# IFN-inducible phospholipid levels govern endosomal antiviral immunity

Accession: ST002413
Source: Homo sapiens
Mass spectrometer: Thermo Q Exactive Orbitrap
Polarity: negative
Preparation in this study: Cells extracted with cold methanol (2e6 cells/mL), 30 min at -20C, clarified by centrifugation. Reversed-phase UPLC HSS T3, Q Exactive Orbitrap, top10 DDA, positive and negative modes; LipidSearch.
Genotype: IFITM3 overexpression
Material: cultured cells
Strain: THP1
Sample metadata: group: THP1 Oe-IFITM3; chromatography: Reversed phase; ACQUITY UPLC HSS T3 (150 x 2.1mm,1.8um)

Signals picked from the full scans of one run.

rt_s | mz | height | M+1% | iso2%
175 | 240.9096 | 6.6e3 | - | -
177 | 453.2364 | 7.6e3 | - | -
177 | 195.1028 | 5.8e3 | - | -
178 | 173.9947 | 5.5e3 | - | -
179 | 150.0668 | 4.0e4 | - | -
180 | 416.0237 | 7.1e3 | - | -
181 | 201.0621 | 5.7e3 | - | -
181 | 198.1137 | 4.7e3 | - | -
181 | 1365.9763 | 5.3e3 | - | -
182 | 270.2087 | 1.6e4 | - | -
183 | 239.9135 | 8.0e3 | - | -
183 | 251.2026 | 5.3e3 | - | -
183 | 214.1533 | 4.7e3 | - | -
183 | 417.2300 | 1.0e4 | - | -
183 | 293.2500 | 4.9e3 | - | -
185 | 237.9172 | 1.0e4 | - | -
185 | 229.1816 | 9.1e3 | - | -
185 | 206.9806 | 6.5e3 | - | -
186 | 244.1210 | 4.8e3 | - | -
186 | 177.9680 | 9.3e4 | - | -
186 | 453.2362 | 2.9e4 | 23 | -
186 | 162.9308 | 1.1e4 | - | -
186 | 499.2417 | 4.5e3 | - | -
187 | 221.9585 | 6.2e4 | - | -
187 | 221.1301 | 5.1e3 | - | -
187 | 217.0398 | 2.3e4 | - | -
187 | 159.9388 | 1.8e4 | - | -
188 | 362.9713 | 7.8e4 | - | -
188 | 296.9791 | 1.2e4 | - | -
188 | 230.9867 | 5.7e3 | - | -
189 | 202.0295 | 1.0e4 | - | -
191 | 1265.9835 | 4.6e3 | - | -
191 | 293.1772 | 2.2e4 | 18 | -
191 | 236.1053 | 9.7e3 | - | -
191 | 221.1552 | 7.4e3 | - | -
192 | 153.1029 | 2.6e4 | 12 | -
192 | 222.9615 | 4.8e3 | - | -
192 | 192.1031 | 5.6e3 | - | -
194 | 160.9764 | 6.4e3 | - | -
194 | 250.1458 | 4.6e3 | - | -
195 | 237.9750 | 5.4e3 | - | -
195 | 233.8679 | 4.9e3 | - | -
196 | 255.2199 | 6.1e3 | - | -
196 | 178.9657 | 6.4e3 | - | -
197 | 176.9702 | 1.3e4 | - | -
198 | 255.2475 | 5.7e3 | - | -
199 | 163.9522 | 1.9e4 | - | -
200 | 153.1029 | 2.5e4 | - | -
201 | 255.2476 | 5.4e3 | - | -
201 | 189.8639 | 4.6e3 | - | -
202 | 222.9562 | 1.6e4 | - | -
202 | 379.9488 | 5.0e3 | - | -
203 | 188.0141 | 4.8e3 | - | -
203 | 172.9940 | 3.8e4 | - | -
203 | 247.0730 | 4.5e3 | - | -
204 | 176.9500 | 2.2e4 | - | -
204 | 384.9681 | 4.6e3 | - | -
205 | 150.0668 | 3.1e4 | - | -
206 | 351.2040 | 1.5e5 | 21 | -
206 | 337.1884 | 5.9e4 | 14 | -
206 | 291.1828 | 2.0e4 | - | -
207 | 237.9750 | 5.0e3 | - | -
209 | 163.9522 | 2.3e4 | - | -
209 | 241.5747 | 6.5e3 | - | -
210 | 285.2084 | 1.5e4 | 23 | -
210 | 277.1456 | 1.5e4 | - | -
210 | 269.1325 | 9.9e3 | - | -
211 | 239.1660 | 2.2e4 | - | -
211 | 239.0681 | 1.3e4 | - | -
211 | 373.2725 | 1.1e4 | - | -
211 | 299.1432 | 9.3e3 | - | -
212 | 483.1538 | 1.5e4 | - | -
212 | 242.1848 | 5.7e3 | - | -
213 | 239.1296 | 1.3e4 | - | -
213 | 195.1392 | 1.1e4 | - | -
213 | 244.1386 | 6.4e3 | - | -
213 | 255.2199 | 6.1e3 | - | -
213 | 243.1255 | 4.6e3 | - | -
214 | 285.1275 | 1.6e4 | - | -
214 | 394.9775 | 1.5e4 | - | -
214 | 484.1571 | 5.6e3 | - | -
214 | 241.0730 | 1.8e4 | - | -
214 | 255.2476 | 5.1e3 | - | -
215 | 270.9760 | 5.8e3 | - | -
215 | 164.0826 | 2.0e4 | - | -
215 | 169.1231 | 1.1e4 | - | -
218 | 412.9682 | 1.4e5 | 6 | -
218 | 150.0668 | 3.1e4 | - | -
218 | 215.1656 | 2.4e4 | 22 | -
218 | 346.9763 | 1.1e4 | - | -
218 | 269.1771 | 9.5e3 | - | -
218 | 202.9837 | 4.6e3 | - | -
219 | 497.1697 | 9.3e4 | - | -
219 | 215.0938 | 4.7e3 | - | -
219 | 160.9352 | 6.1e4 | - | -
220 | 157.1230 | 1.3e5 | 11 | -
220 | 248.0809 | 1.2e5 | 27 | -
220 | 379.9489 | 4.8e3 | - | -
220 | 197.0205 | 4.7e3 | - | -
220 | 265.1821 | 7.7e3 | - | -
220 | 192.9587 | 4.5e3 | - | -
221 | 249.0785 | 1.2e4 | - | -
221 | 161.9353 | 8.4e3 | - | -
221 | 249.1542 | 5.0e3 | - | -
221 | 305.0244 | 4.8e3 | - | -
222 | 283.1117 | 1.5e4 | - | -
222 | 499.1646 | 9.7e3 | - | -
223 | 519.1515 | 8.4e3 | - | -
223 | 255.2476 | 5.2e3 | - | -
223 | 371.2455 | 2.6e4 | 19 | -
223 | 208.9403 | 4.6e3 | - | -
225 | 498.1730 | 2.7e4 | - | -
225 | 254.9983 | 6.6e3 | - | -
225 | 271.1927 | 5.0e3 | - | -
225 | 365.9331 | 4.6e3 | - | -
226 | 205.1600 | 4.5e3 | - | -
226 | 215.1657 | 1.7e4 | - | -
226 | 249.1502 | 4.6e3 | - | -
227 | 150.0667 | 2.3e4 | - | -
227 | 417.1573 | 5.7e3 | - | -
227 | 255.5905 | 4.8e3 | - | -
227 | 291.1828 | 4.5e3 | - | -
227 | 271.9417 | 6.5e3 | - | -
227 | 255.2228 | 4.7e3 | - | -
228 | 153.0553 | 5.0e3 | - | -
228 | 378.9511 | 5.0e3 | - | -
228 | 209.1186 | 4.9e3 | - | -
228 | 511.1851 | 1.1e4 | - | -
228 | 327.1650 | 5.0e3 | - | -
229 | 527.2734 | 4.7e3 | - | -
229 | 237.1174 | 3.1e4 | 19 | -
229 | 541.2890 | 8.4e3 | - | -
229 | 481.2674 | 5.2e3 | - | -
231 | 255.0888 | 1.4e4 | - | -
231 | 163.0397 | 8.2e3 | - | -
231 | 210.8490 | 4.6e3 | - | -
232 | 297.0484 | 5.9e3 | - | -
232 | 158.9779 | 5.3e3 | - | -
232 | 237.1867 | 5.0e3 | - | -
234 | 527.2727 | 4.8e3 | - | -
234 | 268.1930 | 1.3e4 | - | -
234 | 345.0005 | 4.5e3 | - | -
235 | 211.9196 | 5.7e3 | - | -
235 | 202.0298 | 5.6e3 | - | -
236 | 152.0349 | 7.1e3 | - | -
236 | 327.1649 | 4.7e3 | - | -
237 | 461.1839 | 5.2e3 | - | -
238 | 284.1960 | 8.7e3 | - | -
239 | 277.1457 | 7.8e3 | - | -
239 | 283.1927 | 4.1e4 | - | -
240 | 541.2890 | 1.7e4 | 27 | -
240 | 527.2731 | 7.9e3 | - | -
240 | 255.2475 | 5.9e3 | - | -
240 | 301.1588 | 4.6e3 | - | -
240 | 317.8914 | 4.6e3 | - | -
240 | 150.0668 | 2.5e4 | - | -
240 | 205.1600 | 5.2e3 | - | -
241 | 193.0871 | 2.6e4 | - | -
242 | 269.1325 | 2.7e4 | - | -
242 | 385.9659 | 5.1e3 | - | -
242 | 392.9784 | 7.4e3 | - | -
243 | 293.1442 | 1.1e4 | 29 | -
243 | 255.2475 | 5.7e3 | - | -
243 | 418.9754 | 3.2e4 | - | -
243 | 462.9656 | 2.4e4 | - | -
243 | 265.1819 | 1.5e4 | - | -
244 | 267.1977 | 1.6e4 | 17 | -
244 | 297.0485 | 8.5e3 | - | -
245 | 262.0967 | 6.2e3 | - | -
246 | 282.2087 | 8.7e4 | - | -
246 | 327.2192 | 6.2e3 | - | -
246 | 159.9753 | 1.8e4 | - | -
247 | 445.1889 | 2.7e4 | 27 | -
247 | 431.1727 | 1.1e4 | - | -
247 | 249.1503 | 3.3e4 | 15 | -
247 | 283.2120 | 1.7e4 | - | -
248 | 223.1345 | 2.6e4 | - | -
249 | 195.1392 | 1.3e4 | - | -
249 | 237.1503 | 9.0e3 | - | -
249 | 171.9575 | 4.8e3 | - | -
249 | 277.1821 | 1.9e4 | - | -
249 | 299.2241 | 5.2e3 | - | -
250 | 191.1078 | 3.0e4 | 12 | -
250 | 311.2242 | 1.1e4 | - | -
251 | 270.2087 | 3.5e4 | 16 | -
251 | 223.0204 | 4.7e3 | - | -
252 | 253.1819 | 8.5e3 | - | -
253 | 461.1839 | 1.6e4 | - | -
253 | 447.1680 | 1.0e4 | - | -
253 | 297.2084 | 8.7e3 | - | -
255 | 247.0333 | 9.9e4 | 11 | -
255 | 240.0593 | 1.8e4 | - | -
255 | 385.2613 | 5.2e3 | - | -
255 | 239.0604 | 1.3e5 | - | -
255 | 224.0281 | 4.1e4 | - | -
255 | 241.0574 | 1.3e4 | - | -
255 | 295.1385 | 1.0e4 | - | -
257 | 257.1770 | 1.2e4 | - | -
257 | 267.1978 | 2.9e4 | 20 | -
257 | 202.0300 | 4.5e3 | - | -
